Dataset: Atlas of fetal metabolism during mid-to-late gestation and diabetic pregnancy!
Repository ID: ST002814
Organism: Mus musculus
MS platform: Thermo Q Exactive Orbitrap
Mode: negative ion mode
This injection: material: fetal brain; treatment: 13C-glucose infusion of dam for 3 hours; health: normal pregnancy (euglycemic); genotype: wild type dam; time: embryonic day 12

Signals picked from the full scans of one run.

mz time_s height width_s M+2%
660.663 1138 4.5e4 51 -
141.953 1138 3.8e4 34 -
598.726 1138 3.7e4 20 -
138.990 1138 3.1e4 31 -
158.910 1138 2.9e4 27 -
280.848 1138 2.9e4 27 -
244.892 1138 2.7e4 20 -
341.818 1138 2.7e4 27 -
550.721 1138 2.5e4 41 -
620.677 1138 2.5e4 31 -
276.893 1138 2.5e4 27 -
682.644 1138 2.5e4 30 -
378.767 1138 2.5e4 31 -
569.698 1138 2.2e4 51 -
720.665 1138 1.9e4 51 -
116.954 1142 2.0e5 27 -
172.915 1142 1.0e5 99 -
160.970 1142 6.9e4 34 -
538.725 1142 6.3e4 34 -
179.909 1142 6.1e4 27 -
574.682 1142 5.9e4 55 -
198.935 1142 5.3e4 27 -
182.909 1142 4.5e4 27 -
432.735 1142 4.3e4 24 -
236.900 1142 4.1e4 24 -
401.782 1142 4.1e4 20 -
780.601 1142 3.3e4 27 -
74.972 1142 3.1e4 34 -
222.019 1142 2.8e4 93 -
179.928 1142 2.7e4 30 -
638.681 1142 2.6e4 62 -
115.015 1142 2.5e4 37 -
517.716 1142 2.3e4 48 -
158.968 1142 2.1e4 24 -
184.987 1142 2.0e4 136 -
325.183 1142 1.6e4 159 -
116.972 1145 2.2e5 31 -
156.938 1145 9.7e4 92 -
194.947 1145 7.4e4 75 -
116.975 1145 7.0e4 17 -
266.009 1145 6.5e4 92 -
116.967 1145 6.3e4 38 -
116.940 1145 5.3e4 44 -
100.963 1145 4.6e4 40 -
696.620 1145 4.1e4 55 -
514.680 1145 4.0e4 58 -
634.620 1145 3.8e4 55 -
628.663 1145 3.0e4 20 -
697.619 1145 3.0e4 31 -
734.575 1145 2.8e4 24 -
134.924 1145 2.6e4 62 -
566.695 1145 2.5e4 35 -
570.698 1145 2.3e4 24 -
614.636 1145 2.3e4 45 -
160.919 1145 1.8e4 20 -
497.740 1145 1.6e4 41 -
116.945 1149 1.3e5 27 -
116.925 1149 1.2e5 38 -
116.948 1149 5.7e4 27 -
72.985 1149 4.1e4 14 -
698.618 1149 2.9e4 41 -
72.973 1149 2.7e4 40 -
818.558 1149 2.5e4 38 -
659.664 1149 2.1e4 28 -
678.639 1149 1.9e4 52 -
72.964 1149 1.9e4 27 -
834.531 1149 1.8e4 41 -
756.556 1149 1.7e4 41 -
116.965 1152 6.5e4 34 -
508.730 1152 2.9e4 41 -
182.979 1152 2.5e4 28 -
736.638 1152 1.7e4 45 -
608.687 1155 1.6e4 21 -
616.673 1155 1.3e4 28 -
554.672 1162 9.4e3 21 -
712.594 1166 2.3e4 48 -
178.902 1166 1.5e4 212 -
182.954 1169 6.4e4 99 -
674.638 1169 4.0e4 55 -
650.593 1169 1.5e4 34 -
617.672 1169 1.3e4 21 -
894.468 1169 1.1e4 17 -
116.954 1173 5.2e4 17 -
676.636 1173 2.4e4 55 -
184.951 1173 1.9e4 45 -
714.592 1173 1.5e4 34 -
547.717 1173 1.3e4 31 -
154.060 1173 9.8e3 205 -
141.054 1173 9.8e3 20 -
522.725 1173 9.3e3 38 -
612.638 1176 3.4e4 58 -
496.751 1179 1.5e4 38 -
534.707 1179 1.3e4 24 -
117.953 1179 1.1e4 20 -
340.828 1183 2.2e4 65 -
396.794 1183 1.9e4 38 -
514.707 1183 1.6e4 24 -
269.053 1183 1.1e4 38 -
125.023 1183 1.0e4 441 -
336.807 1186 2.0e4 31 -
272.836 1186 1.5e4 62 -
392.772 1186 1.5e4 31 -
370.803 1186 1.4e4 30 -
518.732 1186 1.4e4 20 -
270.847 1186 9.8e3 17 -
182.982 1186 9.8e3 45 -
314.849 1190 3.6e4 79 -
118.049 1190 2.1e4 142 -
470.759 1190 1.3e4 23 -
520.727 1190 1.0e4 17 -
436.786 1190 9.9e3 17 -
240.881 1190 9.4e3 34 -
348.837 1190 9.3e3 17 -
184.967 1193 3.6e4 17 -
376.797 1193 2.8e4 31 -
294.850 1193 2.6e4 41 -
380.821 1193 2.2e4 41 -
182.945 1193 2.0e4 34 -
442.766 1193 1.7e4 27 -
482.759 1193 1.6e4 17 -
466.759 1193 1.5e4 17 -
403.921 1193 1.5e4 34 -
103.997 1193 1.2e4 215 -
303.965 1193 1.2e4 24 -
354.817 1193 1.0e4 13 -
304.868 1196 5.2e4 31 -
254.861 1196 4.3e4 52 -
298.875 1196 4.0e4 31 -
360.823 1196 3.0e4 31 -
365.965 1196 1.8e4 62 -
266.891 1196 1.7e4 27 -
324.855 1196 1.5e4 31 -
190.890 1196 1.5e4 48 -
256.894 1196 1.3e4 48 -
458.798 1196 1.1e4 38 -
362.819 1196 1.0e4 14 -
480.779 1196 9.0e3 31 -
326.850 1200 7.8e4 28 -
216.930 1200 5.6e4 42 -
210.925 1200 4.7e4 42 -
278.876 1200 4.1e4 28 -
448.787 1200 2.3e4 31 -
320.832 1200 2.2e4 34 -
426.793 1200 1.9e4 28 -
364.847 1200 1.7e4 28 -
256.862 1200 1.5e4 28 -
343.957 1200 1.4e4 24 -
178.932 1200 1.4e4 49 -
280.874 1200 1.1e4 24 -
426.806 1200 1.0e4 17 -
387.947 1200 1.0e4 21 -
344.849 1204 3.1e4 38 -
222.909 1204 3.1e4 31 -
366.842 1204 2.7e4 31 -
158.936 1204 1.7e4 100 -
240.920 1204 1.5e4 53 -
306.002 1204 1.4e4 42 -
328.848 1204 1.3e4 31 -
196.931 1204 1.3e4 49 -
192.914 1204 1.2e4 42 -
332.864 1204 1.1e4 38 -
409.929 1204 1.1e4 21 -
338.843 1204 1.0e4 21 -
244.904 1207 1.0e5 49 -
238.888 1207 5.6e4 49 -
270.892 1207 3.7e4 53 -
282.902 1207 3.1e4 42 -
250.917 1207 2.5e4 46 -
206.910 1207 2.1e4 45 -
287.991 1207 1.8e4 49 -
466.785 1207 1.3e4 21 -
322.869 1207 1.2e4 74 -
349.991 1207 1.2e4 53 -
371.973 1207 9.6e3 35 -
316.878 1207 9.5e3 56 -
388.851 1207 9.2e3 174 -
310.876 1210 4.9e4 56 -
262.902 1210 4.8e4 42 20
243.979 1210 2.9e4 361 -
288.894 1210 2.5e4 119 -
327.983 1210 1.9e4 42 -
174.916 1210 1.9e4 49 -
432.813 1210 1.5e4 21 -
410.821 1210 1.3e4 42 -
292.874 1210 1.2e4 35 -
330.858 1210 1.1e4 56 -
370.850 1214 1.8e4 49 -
240.889 1214 1.7e4 46 -
304.859 1214 1.7e4 42 -
393.955 1214 1.2e4 63 -
348.872 1214 9.8e3 39 -
187.933 1214 9.5e3 32 -
183.030 1217 2.2e4 32 -
350.868 1217 1.9e4 56 -
316.891 1217 1.3e4 171 -
310.884 1217 1.2e4 56 -
392.832 1217 1.2e4 63 -
416.839 1217 9.2e3 56 -
182.954 1224 5.1e4 160 -
182.979 1224 1.9e4 17 -
184.952 1224 1.7e4 76 -
78.957 1235 1.9e4 249 -
184.952 1235 1.6e4 52 -
122.966 1239 1.9e5 187 -
178.974 1239 2.8e4 160 -
184.966 1242 1.0e5 237 -
140.976 1242 8.2e4 187 -
234.956 1242 1.2e4 143 -
260.922 1242 1.1e4 160 -
342.871 1242 9.5e3 133 -
296.881 1246 2.0e4 184 -
300.915 1246 1.8e4 150 -
505.986 1246 1.0e4 207 -
266.928 1249 2.8e4 157 -
224.914 1249 1.6e4 187 -
234.943 1256 3.9e4 157 -
183.028 1256 3.6e4 28 -
96.958 1256 1.3e4 207 -
138.981 1256 1.2e4 222 -
185.026 1256 1.2e4 70 -
189.957 1259 1.4e4 157 -
252.942 1263 2.4e4 154 -
165.942 1263 1.0e4 157 -
234.931 1267 1.8e4 160 -
184.951 1267 1.6e4 59 -
136.960 1267 1.1e4 164 -
200.956 1270 7.2e4 160 -
160.963 1270 2.4e4 160 -
194.963 1270 2.0e4 150 -
227.914 1270 9.3e3 101 -
166.060 1274 1.3e4 129 -
194.951 1284 1.2e5 164 -
134.984 1284 7.4e4 164 -
254.930 1284 2.0e4 154 -
300.903 1284 1.5e4 154 -
294.910 1288 3.7e4 163 -
118.950 1288 1.9e4 177 -
154.970 1291 3.9e4 150 -
76.990 1291 1.4e4 184 -
352.892 1291 1.1e4 153 -
248.926 1291 1.1e4 154 -
232.936 1291 9.5e3 160 -
94.982 1291 9.2e3 111 -
250.946 1295 1.8e5 177 -
158.942 1295 2.4e4 177 -
394.857 1295 9.0e3 142 -
120.971 1298 1.6e5 472 -
192.974 1298 2.7e4 147 -
142.961 1298 2.2e4 161 -
254.918 1301 1.2e5 173 -
288.069 1301 2.0e4 174 -
292.915 1301 1.5e4 143 -
276.925 1301 1.1e4 160 -
354.040 1301 9.9e3 164 -
184.936 1301 9.3e3 77 -
294.922 1305 9.5e3 139 -
168.959 1308 4.4e4 153 -
176.940 1308 2.6e4 150 -
232.948 1308 2.1e4 129 -
258.947 1308 1.7e4 153 -
208.952 1308 1.2e4 143 -
75.993 1308 1.2e4 167 -
268.919 1308 1.1e4 143 -
126.054 1308 1.0e4 431 -
152.925 1308 9.3e3 146 -
255.917 1312 1.3e4 174 -
185.027 1312 1.2e4 28 -
74.992 1319 7.4e4 201 -
198.948 1319 1.5e4 156 -
173.968 1319 1.1e4 157 -
156.947 1322 1.2e4 129 -
174.973 1322 9.5e3 139 -
328.886 1326 1.3e4 122 -
172.969 1329 2.1e5 177 -
192.918 1329 1.2e4 150 -
182.897 1333 2.8e4 56 -
152.982 1336 3.6e4 153 -
212.949 1336 2.2e4 150 -
305.993 1336 1.8e4 146 -
276.900 1336 1.7e4 173 -
154.958 1340 5.0e4 177 -
251.946 1340 1.9e4 173 -
312.909 1340 1.3e4 159 -
272.915 1340 1.0e4 80 -
112.934 1340 1.0e4 171 -
114.950 1343 4.3e4 181 -
183.027 1343 2.8e4 17 -
372.874 1343 1.4e4 149 -
83.992 1343 1.0e4 174 -
100.002 1343 9.7e3 197 -
90.970 1346 2.1e5 191 -
176.934 1346 5.7e4 170 -
134.959 1353 4.8e4 174 -
256.889 1353 1.8e4 136 -
206.936 1353 1.4e4 146 -
156.941 1357 1.9e5 157 -
140.964 1357 1.5e5 160 -
180.956 1357 1.1e5 160 -
222.914 1357 9.7e4 157 -
268.070 1357 3.9e4 156 -
148.960 1357 3.5e4 132 -
280.904 1357 3.0e4 143 -
158.974 1357 2.9e4 157 -
132.983 1357 2.8e4 150 -
121.039 1357 2.4e4 259 -
214.932 1357 2.3e4 125 -
238.947 1357 2.3e4 136 -
290.015 1357 2.2e4 139 -
188.953 1357 2.2e4 136 -
172.975 1357 1.9e4 146 -
190.917 1357 1.4e4 139 -
284.047 1357 1.2e4 149 -
330.007 1357 9.9e3 143 -
164.045 1357 9.6e3 125 -
198.916 1357 9.2e3 139 -
106.039 1361 9.6e4 69 -
109.039 1361 8.1e4 62 -
246.928 1361 7.0e4 160 -
83.023 1361 5.5e4 59 -
136.050 1361 4.0e4 62 -
125.034 1361 3.3e4 111 -
122.034 1361 2.9e4 62 -
148.050 1361 2.7e4 62 -
262.906 1361 2.4e4 139 -
134.034 1361 2.3e4 66 -
132.055 1361 2.2e4 115 -
328.876 1361 2.2e4 174 -
113.034 1361 2.2e4 125 -
107.023 1361 2.2e4 66 -
97.039 1361 2.2e4 76 -
312.900 1361 2.0e4 157 -
110.034 1361 1.9e4 115 -
166.060 1361 1.8e4 59 -
95.023 1361 1.7e4 121 -
306.896 1361 1.7e4 160 -
152.045 1361 1.6e4 62 -
91.028 1361 1.6e4 48 -
140.045 1361 1.5e4 63 -
108.019 1361 1.5e4 59 -
99.018 1361 1.5e4 113 -
124.050 1361 1.4e4 69 -
82.028 1361 1.4e4 141 -
240.021 1361 1.4e4 115 -
139.049 1361 1.3e4 62 -
107.035 1361 1.3e4 59 -
92.024 1361 1.2e4 45 -
288.885 1361 1.2e4 41 -
346.875 1361 1.2e4 146 -
175.061 1361 1.1e4 132 -
334.041 1361 1.0e4 135 -
111.055 1361 1.0e4 87 -
105.044 1361 9.8e3 73 -
118.039 1361 9.6e3 143 -
224.946 1361 9.6e3 157 -
188.938 1364 1.5e5 184 -
228.931 1364 1.1e5 177 -
166.956 1364 6.3e4 187 -
206.948 1364 5.9e4 187 -
162.959 1364 4.4e4 163 -
143.914 1364 3.7e4 23 -
114.932 1364 1.8e4 37 -
334.893 1364 1.6e4 54 -
240.869 1364 1.1e4 27 -
350.868 1364 1.1e4 24 -
120.055 1364 1.1e4 101 -
371.964 1364 1.0e4 62 -
207.049 1364 9.2e3 76 -
182.934 1368 4.0e4 59 -
195.904 1368 3.3e4 30 -
294.902 1368 3.2e4 44 -
377.981 1368 2.7e4 37 -
311.294 1368 1.9e4 23 -
315.883 1368 1.1e4 156 -
192.910 1368 1.1e4 47 -
272.921 1368 1.1e4 34 -
234.148 1368 1.0e4 17 -
118.925 1368 1.0e4 27 -
325.182 1371 2.2e5 23 4
194.904 1371 2.1e5 30 -
328.923 1371 1.4e5 155 11
339.198 1371 8.0e4 20 -
314.884 1371 6.7e4 37 -
354.877 1371 4.5e4 170 -
117.927 1371 3.8e4 41 -
332.894 1371 3.0e4 155 -
376.858 1371 2.4e4 173 -
361.258 1371 1.9e4 20 -
272.882 1371 1.7e4 40 -
447.994 1371 1.4e4 149 -
235.132 1371 1.1e4 16 -
286.012 1371 1.1e4 180 -
172.991 1371 1.0e4 41 -
171.999 1371 9.3e3 37 -
297.151 1374 8.8e4 20 -
406.900 1374 8.1e4 30 12
235.120 1374 7.1e4 20 -
312.010 1374 6.0e4 44 -
292.190 1374 3.7e4 20 -
265.147 1374 3.6e4 23 -
318.903 1374 3.5e4 16 -
